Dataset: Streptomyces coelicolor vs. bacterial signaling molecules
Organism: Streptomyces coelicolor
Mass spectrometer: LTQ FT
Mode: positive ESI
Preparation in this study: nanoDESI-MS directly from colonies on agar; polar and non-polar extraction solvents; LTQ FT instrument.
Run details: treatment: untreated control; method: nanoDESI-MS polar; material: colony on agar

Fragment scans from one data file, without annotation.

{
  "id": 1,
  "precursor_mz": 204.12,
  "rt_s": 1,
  "peaks": [[69.94,3],[87.85,7],[89.99,4],[100.95,4],[112.86,21],[142.89,64],[145.04,7],[158.01,8],[159.01,6],[160.06,4],[161.80,5],[163.15,3],[172.11,4],[173.04,6],[175.08,6],[175.86,5],[184.99,100],[185.91,29]]
}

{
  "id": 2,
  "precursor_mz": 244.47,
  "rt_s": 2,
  "peaks": [[111.99,5],[120.06,6],[129.00,11],[146.96,21],[181.15,6],[184.02,9],[184.99,18],[198.01,5],[200.10,5],[209.05,7],[214.14,8],[216.05,4],[217.06,20],[225.03,15],[226.06,88],[227.06,100],[228.03,9],[235.31,8]]
}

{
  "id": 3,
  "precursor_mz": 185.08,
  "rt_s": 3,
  "peaks": [[70.01,16],[97.21,12],[111.09,9],[114.96,34],[116.05,8],[123.05,5],[138.13,4],[138.94,41],[139.94,13],[154.13,20],[154.98,75],[155.97,33],[157.00,100],[158.07,14],[166.10,42],[167.06,61],[168.09,17],[170.87,3]]
}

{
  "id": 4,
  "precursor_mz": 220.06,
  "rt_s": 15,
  "peaks": [[116.76,24],[118.93,50],[120.12,17],[124.10,30],[125.08,11],[132.70,10],[149.07,24],[159.91,17],[173.01,17],[173.87,15],[174.40,15],[176.22,15],[177.12,77],[179.14,10],[189.94,34],[191.83,22],[200.91,100],[202.02,75]]
}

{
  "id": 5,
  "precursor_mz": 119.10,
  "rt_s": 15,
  "peaks": [[57.82,11],[58.79,12],[71.81,100],[72.81,9],[100.85,1]]
}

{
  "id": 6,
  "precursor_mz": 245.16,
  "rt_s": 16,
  "peaks": [[120.00,13],[128.89,8],[146.92,14],[155.86,24],[180.99,23],[184.14,6],[184.97,21],[186.05,6],[199.17,6],[200.13,6],[202.91,5],[214.12,6],[216.98,33],[226.05,32],[227.03,100],[228.05,28],[235.37,6],[236.28,5]]
}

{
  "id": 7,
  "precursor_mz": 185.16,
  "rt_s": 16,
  "peaks": [[97.04,21],[99.96,7],[114.95,34],[123.89,36],[140.00,30],[140.89,14],[141.87,6],[153.13,6],[154.05,29],[154.91,56],[156.08,10],[157.04,100],[157.99,13],[158.77,6],[166.00,65],[166.99,45],[167.85,37],[168.36,12]]
}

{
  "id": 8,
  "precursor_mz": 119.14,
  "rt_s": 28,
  "peaks": [[57.79,11],[58.83,12],[71.86,100],[72.85,12],[100.82,1]]
}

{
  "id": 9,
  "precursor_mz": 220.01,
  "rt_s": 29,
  "peaks": [[89.80,16],[95.08,11],[118.04,11],[118.98,26],[132.16,12],[132.84,21],[148.20,12],[148.97,16],[159.12,20],[160.01,14],[173.01,24],[176.12,45],[177.09,42],[188.42,11],[200.92,96],[201.97,100],[210.88,10],[212.09,12]]
}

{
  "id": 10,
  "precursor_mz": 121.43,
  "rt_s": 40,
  "peaks": [[74.82,9],[80.87,29],[90.96,6],[92.00,3],[92.91,60],[93.99,100],[102.91,3],[104.00,32],[109.82,10],[112.50,8]]
}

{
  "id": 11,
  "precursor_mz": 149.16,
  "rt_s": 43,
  "peaks": [[101.88,13],[130.06,100],[130.89,13],[131.95,1]]
}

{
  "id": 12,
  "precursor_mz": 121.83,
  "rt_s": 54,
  "peaks": [[74.95,6],[80.94,30],[92.96,100],[93.98,85],[102.81,45],[103.95,24],[104.88,28],[112.27,3],[113.19,19]]
}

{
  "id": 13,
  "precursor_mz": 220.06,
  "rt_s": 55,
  "peaks": [[89.87,12],[100.88,6],[101.95,10],[116.97,7],[118.97,28],[132.86,7],[149.18,8],[160.03,12],[172.96,22],[176.11,22],[177.14,14],[182.45,7],[184.08,7],[189.03,8],[192.23,7],[201.01,100],[201.99,54],[203.13,19]]
}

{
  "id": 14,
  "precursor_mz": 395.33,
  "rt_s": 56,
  "peaks": [[119.95,4],[160.95,8],[175.01,5],[222.06,4],[232.07,6],[238.06,32],[239.05,22],[240.04,5],[252.05,20],[253.08,13],[254.07,4],[362.23,8],[363.27,3],[377.26,10],[378.28,6],[379.26,100],[380.28,27],[381.26,4]]
}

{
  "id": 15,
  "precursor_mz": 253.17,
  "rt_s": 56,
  "peaks": [[91.70,3],[134.91,15],[143.88,26],[157.03,4],[184.99,9],[206.99,8],[209.00,4],[210.11,8],[222.13,4],[223.01,4],[224.03,68],[225.01,17],[233.98,13],[234.99,13],[236.10,4],[237.07,58],[238.03,100],[239.08,29]]
}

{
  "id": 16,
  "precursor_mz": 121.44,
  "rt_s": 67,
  "peaks": [[75.09,4],[80.91,5],[92.96,100],[93.95,75],[102.98,22],[103.96,27],[108.96,13],[112.40,35]]
}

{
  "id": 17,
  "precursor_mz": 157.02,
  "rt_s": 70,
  "peaks": [[70.74,1],[73.87,10],[96.77,5],[97.84,1],[109.94,17],[110.96,2],[111.84,100],[112.89,5],[113.83,4],[129.92,3]]
}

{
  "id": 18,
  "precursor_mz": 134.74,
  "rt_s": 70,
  "peaks": [[60.86,4],[85.95,74],[86.92,23],[87.92,77],[88.99,10],[97.91,2],[104.86,12],[105.94,41],[106.88,99],[113.43,9],[113.95,3],[115.97,60],[117.04,13],[120.00,2],[122.51,14],[124.89,100],[125.53,17],[126.14,4]]
}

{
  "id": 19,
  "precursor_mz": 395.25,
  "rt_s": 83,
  "peaks": [[119.96,4],[161.01,7],[174.99,5],[219.16,3],[222.06,3],[232.20,5],[238.09,31],[239.12,22],[240.09,5],[252.08,22],[253.12,13],[362.30,9],[363.30,4],[377.26,9],[378.30,6],[379.19,100],[380.22,29],[381.24,3]]
}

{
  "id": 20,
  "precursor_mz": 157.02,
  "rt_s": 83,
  "peaks": [[70.76,2],[73.86,10],[96.73,5],[97.77,1],[109.87,14],[110.96,2],[111.86,100],[112.87,5],[113.86,4],[129.81,3]]
}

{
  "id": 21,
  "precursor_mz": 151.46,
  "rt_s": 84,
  "peaks": [[70.86,16],[80.86,59],[90.96,2],[94.90,9],[103.96,4],[104.95,20],[106.01,2],[108.92,4],[109.78,100],[122.99,3],[127.80,22],[130.51,5],[132.89,13],[133.81,69],[134.87,1],[139.23,15],[141.95,2],[142.56,2]]
}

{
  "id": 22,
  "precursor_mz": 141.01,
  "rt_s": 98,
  "peaks": [[55.81,3],[72.07,9],[81.85,9],[83.84,56],[94.95,2],[95.92,5],[97.06,2],[97.78,1],[98.87,19],[99.85,35],[100.92,3],[110.95,44],[112.89,74],[114.71,22],[122.85,100],[124.08,5]]
}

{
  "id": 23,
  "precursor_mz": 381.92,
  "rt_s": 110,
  "peaks": [[206.78,16],[234.07,15],[235.01,51],[252.95,11],[281.55,9],[285.03,13],[290.17,18],[291.11,36],[320.43,16],[321.23,9],[334.83,10],[336.86,9],[353.12,8],[363.04,100],[364.18,55],[365.34,31],[371.89,28],[373.79,16]]
}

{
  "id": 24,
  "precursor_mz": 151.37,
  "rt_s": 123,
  "peaks": [[56.84,1],[70.82,19],[80.83,71],[94.85,11],[103.79,8],[104.89,24],[107.96,2],[108.96,6],[109.83,100],[123.04,6],[123.91,2],[127.88,23],[130.67,2],[132.00,2],[132.86,29],[133.85,95],[134.88,2],[139.22,7]]
}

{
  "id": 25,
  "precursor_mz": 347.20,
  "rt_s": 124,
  "peaks": [[134.35,13],[149.90,15],[185.03,28],[187.93,13],[211.08,17],[222.17,14],[285.13,30],[286.97,20],[302.15,17],[303.26,27],[304.21,45],[305.50,35],[306.08,45],[319.03,56],[320.04,16],[325.28,36],[329.00,100],[330.12,95]]
}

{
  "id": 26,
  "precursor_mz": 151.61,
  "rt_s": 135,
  "peaks": [[70.92,9],[80.82,29],[94.90,4],[103.81,3],[104.84,14],[105.96,3],[107.89,2],[108.89,5],[109.82,100],[110.95,4],[122.91,3],[127.74,26],[130.38,8],[132.93,10],[133.87,74],[134.85,9],[139.24,24],[141.84,3]]
}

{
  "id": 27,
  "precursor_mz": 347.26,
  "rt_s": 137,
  "peaks": [[129.92,11],[134.11,9],[185.14,29],[203.15,21],[210.17,16],[236.33,10],[287.30,12],[289.30,12],[292.34,15],[304.14,29],[305.38,27],[316.88,20],[318.05,15],[319.23,23],[319.85,14],[320.41,13],[329.17,84],[330.07,100]]
}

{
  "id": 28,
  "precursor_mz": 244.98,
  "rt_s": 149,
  "peaks": [[115.00,7],[119.88,9],[128.94,10],[146.88,26],[147.89,6],[155.86,6],[180.97,15],[183.98,6],[184.99,13],[199.04,5],[200.05,6],[209.05,7],[217.02,25],[226.09,33],[227.04,100],[228.01,19],[235.04,4],[235.92,6]]
}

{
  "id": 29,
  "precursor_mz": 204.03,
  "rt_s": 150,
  "peaks": [[73.86,15],[97.95,8],[99.90,9],[112.95,37],[142.88,90],[144.02,11],[156.97,6],[158.08,19],[161.01,9],[167.12,6],[174.92,14],[182.94,13],[184.93,100],[186.06,53],[186.95,13],[191.88,37],[192.55,8],[193.96,9]]
}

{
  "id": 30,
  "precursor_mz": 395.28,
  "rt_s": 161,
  "peaks": [[119.83,4],[160.95,6],[174.98,6],[219.18,3],[222.03,3],[232.11,6],[238.05,32],[239.08,21],[240.03,5],[252.05,19],[253.05,12],[254.02,4],[362.23,10],[363.27,4],[377.25,10],[378.25,4],[379.25,100],[380.26,26]]
}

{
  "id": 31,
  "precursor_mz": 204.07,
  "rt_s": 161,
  "peaks": [[73.85,16],[97.87,8],[99.97,6],[112.88,22],[143.03,73],[144.07,9],[157.02,6],[157.98,19],[160.95,5],[167.04,8],[175.09,13],[182.92,12],[184.97,100],[186.01,37],[186.85,7],[191.97,41],[192.72,6],[194.72,9]]
}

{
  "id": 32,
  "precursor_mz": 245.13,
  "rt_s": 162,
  "peaks": [[111.87,6],[115.03,10],[119.92,11],[128.95,12],[146.93,26],[148.01,7],[155.90,7],[181.03,13],[185.03,13],[200.02,10],[209.08,6],[217.04,24],[226.04,39],[227.00,100],[227.97,26],[229.07,7],[235.03,5],[235.59,6]]
}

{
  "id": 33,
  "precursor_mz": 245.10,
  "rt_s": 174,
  "peaks": [[112.03,5],[114.82,5],[120.02,7],[128.95,11],[146.99,25],[148.02,5],[155.94,5],[181.04,12],[184.05,7],[185.01,11],[198.03,5],[200.08,8],[217.05,21],[218.13,5],[225.96,33],[227.02,100],[228.01,21],[235.79,4]]
}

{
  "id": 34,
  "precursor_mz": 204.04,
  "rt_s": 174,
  "peaks": [[69.79,7],[73.82,15],[87.86,6],[99.92,4],[100.98,5],[112.98,19],[142.90,56],[143.89,4],[156.89,5],[161.38,4],[166.91,5],[175.09,15],[184.99,100],[185.98,37],[187.02,10],[191.89,18],[192.81,9],[194.55,11]]
}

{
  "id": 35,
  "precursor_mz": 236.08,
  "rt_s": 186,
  "peaks": [[69.89,7],[109.90,46],[110.90,2],[117.90,5],[121.88,2],[137.94,12],[162.03,54],[163.00,6],[165.95,100],[166.93,9],[189.94,20],[190.97,6],[207.04,62],[208.03,8],[209.12,2],[217.03,18],[217.99,9],[218.93,1]]
}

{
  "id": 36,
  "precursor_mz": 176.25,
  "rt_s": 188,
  "peaks": [[59.79,46],[69.92,2],[111.91,3],[112.98,1],[113.97,3],[114.88,1],[115.92,36],[116.91,2],[128.92,3],[129.97,28],[131.04,3],[140.04,2],[157.00,100],[157.96,81],[158.91,75],[159.94,1],[165.99,2],[166.56,3]]
}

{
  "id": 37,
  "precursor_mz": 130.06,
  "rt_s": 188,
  "peaks": [[59.79,27],[69.84,100],[70.90,4],[71.84,12],[83.86,36],[84.77,2],[86.00,2],[87.84,20],[111.01,1],[111.85,32],[112.81,3]]
}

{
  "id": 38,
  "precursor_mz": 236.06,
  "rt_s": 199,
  "peaks": [[69.84,6],[109.90,43],[110.94,3],[117.94,4],[137.89,12],[162.02,53],[163.01,6],[165.93,100],[166.94,10],[189.96,21],[190.99,7],[192.03,2],[207.02,62],[208.03,7],[209.08,2],[217.03,17],[217.98,10],[219.01,2]]
}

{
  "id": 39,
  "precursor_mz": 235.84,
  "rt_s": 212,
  "peaks": [[69.83,7],[109.94,46],[110.94,3],[117.94,3],[121.89,2],[137.87,12],[162.01,56],[162.96,5],[165.93,100],[166.90,10],[189.96,19],[190.98,6],[192.00,1],[207.02,64],[208.08,9],[216.99,18],[218.05,10],[219.07,1]]
}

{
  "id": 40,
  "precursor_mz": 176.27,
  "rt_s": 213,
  "peaks": [[59.85,45],[69.87,1],[71.83,1],[111.89,3],[113.96,2],[115.01,1],[115.92,33],[117.02,3],[128.95,3],[129.96,27],[130.96,2],[139.97,2],[156.94,100],[157.95,80],[158.90,69],[160.00,1],[166.63,2]]
}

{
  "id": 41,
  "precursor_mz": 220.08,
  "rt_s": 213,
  "peaks": [[95.75,1],[111.02,1],[146.98,2],[149.05,17],[150.20,2],[151.00,18],[159.11,1],[160.10,3],[173.92,2],[175.05,4],[176.99,100],[178.09,12],[188.81,1],[190.11,2],[190.90,2],[191.63,2],[192.31,15],[201.88,2]]
}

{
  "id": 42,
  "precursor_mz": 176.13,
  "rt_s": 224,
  "peaks": [[59.82,44],[69.84,2],[111.89,2],[113.87,3],[114.83,2],[115.93,35],[116.88,2],[128.92,3],[129.94,24],[130.95,3],[132.98,1],[139.88,2],[156.51,1],[157.01,100],[157.97,79],[158.90,64],[166.22,2]]
}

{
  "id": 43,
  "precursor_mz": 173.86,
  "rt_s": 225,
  "peaks": [[69.99,6],[83.87,11],[86.97,12],[116.94,8],[126.93,100],[127.91,44],[128.93,23],[130.94,23],[142.99,9],[145.07,24],[146.11,27],[146.99,7],[155.02,18],[156.00,17],[158.74,7],[163.99,8],[164.82,20],[165.59,6]]
}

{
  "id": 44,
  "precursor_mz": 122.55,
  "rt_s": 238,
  "peaks": [[54.77,2],[69.89,6],[80.95,11],[81.91,7],[90.54,3],[93.75,5],[94.82,15],[96.85,3],[98.51,2],[99.84,6],[101.96,3],[104.74,35],[105.94,2],[110.76,6],[112.02,3],[113.39,100],[113.97,9],[122.38,8]]
}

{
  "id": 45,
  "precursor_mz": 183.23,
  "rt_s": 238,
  "peaks": [[108.94,1],[135.99,16],[136.92,3],[154.97,1],[163.96,1],[164.91,100],[165.93,11]]
}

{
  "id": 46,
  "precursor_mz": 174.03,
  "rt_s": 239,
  "peaks": [[59.88,21],[69.86,35],[112.98,13],[113.89,43],[115.93,35],[116.88,18],[126.92,100],[127.95,51],[129.06,18],[129.92,21],[132.03,20],[144.93,18],[146.95,15],[154.95,60],[155.95,63],[157.00,61],[157.94,30],[165.49,15]]
}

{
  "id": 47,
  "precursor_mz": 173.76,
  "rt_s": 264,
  "peaks": [[69.89,18],[85.99,12],[86.87,13],[115.89,10],[116.98,16],[126.99,100],[127.89,57],[128.99,13],[130.01,14],[131.06,51],[143.97,18],[144.98,27],[146.02,31],[155.04,26],[156.02,29],[160.54,46],[163.74,16],[164.85,45]]
}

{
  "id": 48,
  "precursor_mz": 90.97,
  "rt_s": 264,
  "peaks": [[61.82,100],[69.32,7],[71.90,39],[78.36,39],[82.41,4],[88.49,5]]
}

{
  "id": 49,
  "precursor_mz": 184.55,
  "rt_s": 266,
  "peaks": [[153.19,26],[164.05,29],[166.14,3],[173.48,10],[175.47,100],[176.05,42],[184.90,19]]
}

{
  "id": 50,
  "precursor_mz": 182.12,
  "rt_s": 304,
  "peaks": [[69.97,18],[82.84,34],[83.99,24],[95.82,7],[111.91,9],[123.13,22],[124.95,30],[133.14,10],[135.96,9],[137.98,32],[153.07,100],[154.02,24],[154.74,11],[155.87,7],[159.87,5],[163.02,9],[164.08,46],[165.12,41]]
}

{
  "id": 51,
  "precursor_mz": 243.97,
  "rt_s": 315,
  "peaks": [[111.99,6],[115.02,5],[128.95,13],[129.95,4],[146.97,32],[183.99,5],[184.99,6],[197.03,8],[198.04,9],[208.97,9],[214.10,6],[215.02,8],[216.99,6],[224.96,32],[226.00,100],[227.02,93],[234.66,4],[235.46,8]]
}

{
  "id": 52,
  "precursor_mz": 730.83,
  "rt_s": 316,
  "peaks": [[226.08,9],[244.13,14],[488.24,26],[489.29,16],[550.08,12],[583.10,10],[585.25,12],[600.25,10],[614.42,14],[616.32,21],[686.11,21],[687.42,10],[694.21,13],[695.11,15],[711.30,48],[712.40,100],[713.33,82],[714.30,21]]
}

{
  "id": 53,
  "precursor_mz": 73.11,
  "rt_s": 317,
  "peaks": [[52.87,54],[54.88,82],[55.89,8],[61.77,100],[62.41,1],[63.92,7],[70.73,97]]
}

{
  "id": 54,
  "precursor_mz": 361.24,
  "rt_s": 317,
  "peaks": [[213.03,6],[214.03,4],[229.03,7],[231.19,2],[243.00,3],[244.98,100],[246.02,5],[247.10,4],[249.04,4],[263.15,3],[281.16,3],[316.16,3],[324.93,9],[342.10,14],[343.11,12],[344.23,7],[351.22,2],[351.91,5]]
}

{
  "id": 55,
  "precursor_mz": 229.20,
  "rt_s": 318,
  "peaks": [[69.82,13],[71.90,21],[85.97,16],[140.04,3],[166.78,4],[181.05,21],[183.00,9],[185.91,2],[186.87,3],[200.90,100],[211.10,23],[212.18,2],[213.08,6]]
}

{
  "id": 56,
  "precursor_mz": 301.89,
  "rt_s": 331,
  "peaks": [[131.95,16],[133.02,13],[143.92,6],[186.09,11],[205.01,5],[213.07,6],[241.04,6],[244.96,15],[254.99,6],[256.01,9],[256.97,8],[259.02,13],[265.99,6],[273.14,9],[283.08,100],[284.10,79],[285.16,14],[291.67,13]]
}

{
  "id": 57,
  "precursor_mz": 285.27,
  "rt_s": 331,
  "peaks": [[126.02,9],[143.99,89],[170.17,7],[197.95,7],[208.13,6],[210.05,6],[212.17,8],[214.90,12],[221.91,9],[224.23,9],[238.05,66],[238.98,13],[239.93,41],[256.16,31],[257.13,6],[260.74,5],[266.20,100],[267.12,8]]
}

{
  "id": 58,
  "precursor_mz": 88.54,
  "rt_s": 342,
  "peaks": [[60.82,4],[64.89,100],[69.86,53],[70.89,43]]
}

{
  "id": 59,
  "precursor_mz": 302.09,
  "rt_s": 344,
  "peaks": [[185.96,9],[211.06,8],[240.17,8],[242.97,8],[244.99,22],[255.06,10],[256.04,17],[257.12,12],[258.13,11],[259.01,15],[273.04,8],[274.20,7],[283.02,100],[284.06,92],[285.03,22],[291.69,8],[292.25,14],[292.92,20]]
}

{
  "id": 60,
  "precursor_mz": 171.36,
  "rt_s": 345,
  "peaks": [[84.85,5],[86.02,6],[108.92,4],[110.93,4],[112.06,7],[124.00,6],[124.94,14],[125.90,9],[127.01,5],[134.00,4],[142.15,7],[143.05,11],[151.96,71],[152.93,100],[153.95,12],[161.44,10],[162.02,7],[162.90,4]]
}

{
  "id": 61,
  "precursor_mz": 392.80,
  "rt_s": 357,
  "peaks": [[160.93,20],[174.99,30],[230.13,18],[238.09,49],[239.10,28],[252.06,57],[253.03,26],[281.09,13],[294.10,12],[295.11,40],[360.17,14],[362.25,13],[374.07,15],[375.15,23],[376.20,11],[377.18,100],[378.16,31],[379.22,100]]
}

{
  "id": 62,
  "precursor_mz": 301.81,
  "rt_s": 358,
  "peaks": [[115.90,6],[133.00,8],[143.95,6],[185.95,13],[197.10,7],[240.99,7],[244.96,16],[254.98,6],[256.03,13],[257.08,7],[259.07,13],[266.11,6],[273.11,12],[283.02,100],[284.05,78],[285.09,11],[291.88,20],[292.58,9]]
}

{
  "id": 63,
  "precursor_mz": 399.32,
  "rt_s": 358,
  "peaks": [[195.00,14],[206.90,14],[250.03,49],[268.09,14],[283.11,13],[284.09,16],[285.14,9],[286.09,26],[298.01,23],[308.09,9],[339.11,11],[353.21,10],[354.25,10],[380.20,100],[381.14,91],[382.06,53],[389.43,29],[390.25,13]]
}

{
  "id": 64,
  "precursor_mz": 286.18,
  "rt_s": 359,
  "peaks": [[115.05,3],[115.95,3],[154.06,12],[156.00,7],[157.05,19],[170.08,17],[184.04,3],[187.05,4],[187.86,3],[211.06,8],[225.96,14],[227.13,4],[241.31,5],[244.40,3],[252.26,14],[267.16,17],[268.08,100],[269.12,52]]
}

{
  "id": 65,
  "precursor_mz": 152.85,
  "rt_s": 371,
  "peaks": [[105.82,26],[106.82,4],[107.83,3],[108.85,4],[109.82,7],[110.88,25],[111.84,6],[122.94,4],[123.92,5],[125.06,2],[128.76,7],[129.74,3],[133.91,64],[134.88,100],[136.02,4],[140.17,5],[143.51,2],[144.03,3]]
}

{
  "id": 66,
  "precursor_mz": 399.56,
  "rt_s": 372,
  "peaks": [[195.13,8],[229.10,29],[250.06,100],[268.06,14],[282.99,9],[284.14,20],[285.12,11],[286.15,22],[298.01,47],[309.04,12],[339.04,11],[355.25,10],[380.24,59],[381.19,90],[382.10,55],[383.11,16],[389.95,32],[390.86,11]]
}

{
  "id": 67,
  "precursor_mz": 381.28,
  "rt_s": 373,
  "peaks": [[165.98,8],[195.09,12],[234.99,18],[249.09,27],[251.08,10],[267.12,17],[289.99,33],[336.16,15],[337.14,9],[344.17,11],[352.33,11],[362.13,100],[363.12,63],[364.13,38],[365.11,20],[371.15,27],[371.80,12],[372.38,12]]
}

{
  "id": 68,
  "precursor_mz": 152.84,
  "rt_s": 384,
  "peaks": [[81.83,2],[103.96,2],[105.88,29],[106.98,3],[107.82,3],[108.96,4],[109.87,6],[110.85,25],[111.90,2],[123.02,4],[123.87,5],[128.78,7],[133.90,52],[134.87,100],[135.88,3],[140.42,5],[142.95,2],[143.70,3]]
}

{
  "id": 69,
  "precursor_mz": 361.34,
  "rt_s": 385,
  "peaks": [[213.05,7],[213.92,5],[229.00,10],[231.01,5],[244.98,100],[245.94,5],[247.63,2],[249.18,3],[263.06,3],[300.17,4],[316.06,3],[324.85,4],[342.15,20],[343.08,14],[344.11,9],[344.99,2],[351.40,7],[352.48,5]]
}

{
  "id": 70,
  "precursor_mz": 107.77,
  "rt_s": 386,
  "peaks": [[78.93,100],[79.90,23],[91.91,3],[92.95,7],[95.43,28]]
}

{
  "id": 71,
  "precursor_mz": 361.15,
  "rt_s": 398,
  "peaks": [[131.91,5],[147.97,3],[213.08,6],[214.06,4],[217.06,3],[226.96,2],[228.99,10],[243.17,5],[245.02,100],[246.03,7],[263.06,3],[324.87,8],[342.06,13],[343.08,13],[344.02,3],[345.20,3],[351.09,6],[351.96,4]]
}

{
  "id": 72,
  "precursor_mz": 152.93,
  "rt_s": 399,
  "peaks": [[81.90,2],[103.88,3],[105.89,29],[106.86,3],[107.81,3],[108.88,6],[109.81,8],[110.81,24],[111.81,3],[122.99,4],[123.92,5],[128.86,8],[129.79,2],[133.92,58],[134.85,100],[135.92,3],[140.38,3],[144.02,2]]
}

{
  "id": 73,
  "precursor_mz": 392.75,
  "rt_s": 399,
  "peaks": [[160.94,14],[174.98,30],[230.15,16],[238.08,38],[239.04,28],[252.04,56],[253.02,26],[281.07,10],[295.12,38],[306.13,9],[360.16,10],[362.29,12],[374.10,19],[375.15,16],[376.19,9],[377.19,100],[378.19,25],[379.23,91]]
}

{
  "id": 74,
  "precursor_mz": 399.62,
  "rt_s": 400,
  "peaks": [[195.08,8],[229.10,25],[250.04,100],[268.05,18],[284.05,19],[286.10,28],[298.08,46],[309.04,14],[339.01,16],[353.13,8],[354.14,8],[355.17,10],[380.21,39],[381.17,97],[382.11,78],[383.13,15],[389.93,37],[390.75,12]]
}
